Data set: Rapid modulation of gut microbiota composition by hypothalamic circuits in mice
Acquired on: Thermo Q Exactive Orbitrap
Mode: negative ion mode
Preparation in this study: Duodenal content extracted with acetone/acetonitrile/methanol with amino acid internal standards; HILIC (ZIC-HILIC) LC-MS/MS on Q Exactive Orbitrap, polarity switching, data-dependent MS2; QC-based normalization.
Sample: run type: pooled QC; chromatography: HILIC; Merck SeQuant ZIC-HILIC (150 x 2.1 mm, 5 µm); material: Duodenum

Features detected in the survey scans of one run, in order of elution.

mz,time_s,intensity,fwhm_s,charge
262.911,1446,4.0e4,32,-
247.892,1449,1.3e5,77,-
92.975,1449,1.1e5,550,-
115.041,1449,5.7e4,91,-
226.065,1449,5.3e4,209,-
164.928,1449,5.0e4,39,-
313.098,1449,4.4e4,35,-
113.056,1449,4.0e4,48,-
316.948,1449,3.9e4,42,-
82.947,1449,3.8e4,48,-
245.902,1449,3.7e4,94,-
94.012,1453,7.1e4,309,-
245.904,1453,5.1e4,42,-
124.042,1453,4.6e4,226,-
249.892,1453,4.5e4,55,-
423.275,1453,4.2e4,81,-
196.948,1453,2.7e4,26,-
137.026,1456,6.0e4,123,-
187.099,1456,5.3e4,32,-
91.991,1459,7.5e4,74,-
145.951,1459,7.5e4,39,-
160.063,1462,5.4e4,39,-
112.989,1462,5.2e4,71,-
142.983,1466,5.6e4,90,-
187.935,1466,4.7e4,87,-
350.928,1466,3.1e4,29,-
132.031,1466,2.9e4,55,-
90.981,1469,4.2e5,19,-
91.015,1469,1.2e5,23,-
289.068,1469,4.6e4,209,-
192.067,1469,4.0e4,45,-
68.996,1472,3.1e5,39,-
270.935,1472,4.2e4,39,-
187.110,1475,4.9e4,100,-
188.859,1475,4.6e4,36,-
116.908,1475,4.2e4,32,-
148.981,1475,3.9e4,52,-
292.896,1475,3.2e4,23,-
117.057,1479,5.2e4,104,-
112.042,1479,4.5e4,97,-
316.910,1482,4.5e4,29,-
73.971,1482,3.7e4,81,-
62.985,1482,3.7e4,45,-
129.033,1482,3.3e4,29,-
450.286,1482,3.1e4,32,-
228.999,1485,1.9e5,84,-
82.947,1485,3.9e4,84,-
143.072,1485,3.4e4,26,-
91.028,1488,3.6e5,19,-
88.989,1488,4.9e4,87,-
137.047,1488,4.1e4,26,-
172.942,1488,3.4e4,42,-
130.088,1492,1.2e5,13,-
144.068,1492,5.3e4,90,-
327.233,1492,3.4e4,32,-
90.981,1495,4.7e5,71,-
68.996,1495,3.6e5,23,-
217.878,1495,6.9e4,235,-
241.990,1495,3.2e4,65,-
144.993,1495,3.1e4,26,-
247.917,1498,4.0e4,36,-
209.950,1501,1.9e5,193,-
188.896,1501,1.7e5,177,-
124.892,1501,1.1e5,197,-
131.073,1501,7.1e4,261,-
192.856,1501,3.9e4,29,-
238.932,1501,3.2e4,55,-
190.859,1505,2.2e5,213,-
240.902,1505,1.3e5,193,-
229.005,1505,8.8e4,36,-
187.869,1505,8.7e4,61,-
326.903,1505,6.3e4,171,-
183.000,1505,3.8e4,19,-
134.001,1505,3.7e4,32,-
155.875,1505,3.4e4,29,-
91.029,1508,2.9e5,10,-
187.872,1508,9.5e4,23,-
138.032,1508,4.2e4,19,-
453.286,1508,3.8e4,58,-
182.980,1511,8.8e4,22,-
187.853,1511,8.5e4,113,-
171.079,1511,4.8e4,26,-
197.809,1514,4.5e5,32,-
209.067,1514,3.3e5,16,-
163.026,1514,3.2e5,16,-
199.806,1514,2.8e5,13,-
148.045,1514,2.3e5,13,-
213.884,1514,2.1e5,206,-
104.036,1514,1.7e5,45,-
193.036,1514,1.3e5,26,-
101.025,1514,1.3e5,45,-
195.052,1514,1.3e5,13,-
179.057,1514,7.9e4,19,-
219.015,1514,7.0e4,45,-
119.036,1514,5.8e4,39,-
210.951,1514,3.9e4,81,-
127.871,1514,3.9e4,45,-
207.052,1517,3.1e5,26,-
161.047,1517,1.6e5,23,-
164.073,1517,1.5e5,36,-
